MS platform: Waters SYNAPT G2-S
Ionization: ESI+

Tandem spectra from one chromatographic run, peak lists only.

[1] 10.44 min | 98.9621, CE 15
strong (>30%): 52.937 59.900 60.920 65.897 70.065 81.869
medium (5-30%): 51.073 65.058 66.073 84.084 86.919 93.047 98.960

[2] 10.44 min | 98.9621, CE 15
strong (>30%): 74.771 76.146

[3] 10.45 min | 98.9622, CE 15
strong (>30%): 50.070 71.077 75.970 79.887 82.104
medium (5-30%): 51.029 52.928 52.959 62.046 67.902 67.926 74.108 76.016 77.951 77.995 82.074 87.009
weak (<5%): 64.023 85.089

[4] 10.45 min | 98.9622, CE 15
strong (>30%): 71.726

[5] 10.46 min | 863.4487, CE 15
strong (>30%): 109.074 801.981 823.516
medium (5-30%): 52.024 117.906 117.915 124.985 129.101 151.833 179.951 186.165 194.118 228.811 271.813 278.942 430.203 572.616 685.372 721.508 730.892 768.639 778.536 788.617 788.958 789.189 801.715 806.290 820.138 831.310 838.656 845.116 849.896 858.259 859.577 860.676 861.941

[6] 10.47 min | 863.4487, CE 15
strong (>30%): 328.672 800.146
medium (5-30%): 113.883 120.054 120.081 159.090 169.098 207.083 223.082 252.801 348.191 362.113 408.877 431.933 434.169 496.304 552.697 574.316 597.849 602.002 606.088 612.825 625.843 643.881 738.231 743.963 776.920 779.848 781.910 793.148 804.223 811.863 823.636 828.382 834.474 853.621

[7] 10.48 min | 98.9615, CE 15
strong (>30%): 69.073
medium (5-30%): 53.000 59.984 61.976 75.018 78.983 92.006 93.860

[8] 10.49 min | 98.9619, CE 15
strong (>30%): 52.053 82.063
medium (5-30%): 53.931 54.931 55.042 61.964 64.084 65.045 76.091 91.872 93.041 94.065
weak (<5%): 50.895 52.083 69.101 85.076 97.075

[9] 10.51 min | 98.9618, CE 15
strong (>30%): 57.909 61.929 83.118 93.906
medium (5-30%): 58.000 64.960 65.909 71.948 91.004 95.963

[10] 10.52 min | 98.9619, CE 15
strong (>30%): 52.934 58.923 88.058 89.946
medium (5-30%): 59.904 60.925 66.093 73.039 78.023 84.920 87.939

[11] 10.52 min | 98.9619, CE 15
strong (>30%): 96.013

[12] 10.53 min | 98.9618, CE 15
strong (>30%): 72.942 91.122
medium (5-30%): 51.925 57.088 59.005 60.935 62.971 65.019 65.995 67.086 69.994 71.927 74.091 74.932 77.995 86.923 89.926 93.022

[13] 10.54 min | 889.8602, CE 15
strong (>30%): 74.896 109.982 110.092 143.039 763.820 804.454 813.389 834.241 840.010 840.322 846.791 856.083 860.577 869.505 869.615 873.647 879.336
medium (5-30%): 52.006 247.816 330.811 332.340 501.288 537.947 717.629 729.256 771.849 784.242 806.840 818.448 837.064 839.150 843.834 850.989 853.875 855.983 865.002

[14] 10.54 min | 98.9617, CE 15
strong (>30%): 70.408 96.218

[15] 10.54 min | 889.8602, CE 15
strong (>30%): 65.022 371.312 666.057 729.734 763.388 806.348 810.782 820.226 858.765 872.149
medium (5-30%): 84.045 173.130 307.111 415.769 519.417 548.820 577.284 603.168 643.858 652.978 671.383 676.546 696.824 717.013 764.251 776.461 780.371 781.045 783.576 785.308 816.982 832.177 855.679 858.675 863.502 881.474

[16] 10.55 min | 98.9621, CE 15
strong (>30%): 52.905 59.029 91.111
medium (5-30%): 58.969 60.900 65.088 68.935 75.991
weak (<5%): 59.061 66.938 74.032 82.913

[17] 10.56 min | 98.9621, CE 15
strong (>30%): 59.974 63.002 87.005 88.942 90.056 97.082
medium (5-30%): 58.047 60.933 67.945 69.953 85.065 94.076 94.093

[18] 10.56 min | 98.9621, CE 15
strong (>30%): 85.557
weak (<5%): 75.148 85.595 94.380

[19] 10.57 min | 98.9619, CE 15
strong (>30%): 57.930 66.024 74.055 76.889 87.989
medium (5-30%): 53.080 53.993 55.049 60.961

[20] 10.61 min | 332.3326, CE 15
strong (>30%): 61.022 84.898 94.090 95.939 112.091 124.081 129.021 240.272 326.133 332.334
medium (5-30%): 50.966 51.063 56.033 56.067 60.940 72.003 75.098 91.055 103.053 107.085 107.879 119.087 145.866 158.998 159.099 159.941 170.824 182.170 207.817 216.942 227.086 230.855 256.731 256.927 282.253 285.083

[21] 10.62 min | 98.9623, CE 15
strong (>30%): 97.240

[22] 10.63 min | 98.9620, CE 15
strong (>30%): 84.056 87.216

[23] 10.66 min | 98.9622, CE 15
strong (>30%): 71.797

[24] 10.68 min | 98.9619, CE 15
strong (>30%): 79.094
weak (<5%): 79.130

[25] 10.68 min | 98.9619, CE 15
strong (>30%): 56.184

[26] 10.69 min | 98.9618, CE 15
strong (>30%): 60.027 86.981 94.859
medium (5-30%): 55.935 56.934 59.038 66.881 77.106 77.872 89.022 90.000

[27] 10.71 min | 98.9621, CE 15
strong (>30%): 50.920 66.916 97.094
medium (5-30%): 55.938 63.091 67.048 73.998 82.975 91.123 95.122
weak (<5%): 75.024

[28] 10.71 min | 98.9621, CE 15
strong (>30%): 80.750

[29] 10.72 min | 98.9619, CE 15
strong (>30%): 50.907 56.935 87.916
medium (5-30%): 52.004 53.956 57.999 58.021 59.031 75.931 77.056 77.887 89.073

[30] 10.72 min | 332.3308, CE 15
strong (>30%): 136.147 289.011 291.871 292.147
medium (5-30%): 77.970 91.057 119.088 119.874 131.087 132.059 240.266 249.805 249.837 250.864 250.872 284.943 294.043

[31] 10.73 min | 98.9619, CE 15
strong (>30%): 70.953 86.047 87.005 89.089
medium (5-30%): 62.074 91.989 95.957

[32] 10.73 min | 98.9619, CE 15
strong (>30%): 76.362

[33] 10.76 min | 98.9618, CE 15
strong (>30%): 50.954 52.055 67.926 69.083 75.925 86.948
medium (5-30%): 60.926 72.929 82.034 83.979 84.088

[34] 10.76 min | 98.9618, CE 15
strong (>30%): 57.953

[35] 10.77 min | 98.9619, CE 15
strong (>30%): 51.019 52.019 59.915 80.094
medium (5-30%): 53.988 62.885 69.970 72.974 74.970 87.989 93.056

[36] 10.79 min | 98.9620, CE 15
strong (>30%): 58.004
medium (5-30%): 58.982 64.009 65.930 79.070 81.040 85.948 86.003

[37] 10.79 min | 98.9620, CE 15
strong (>30%): 78.425

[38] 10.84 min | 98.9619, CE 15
strong (>30%): 96.728 96.777

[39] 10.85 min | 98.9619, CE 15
strong (>30%): 97.029

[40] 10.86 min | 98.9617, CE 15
strong (>30%): 55.907
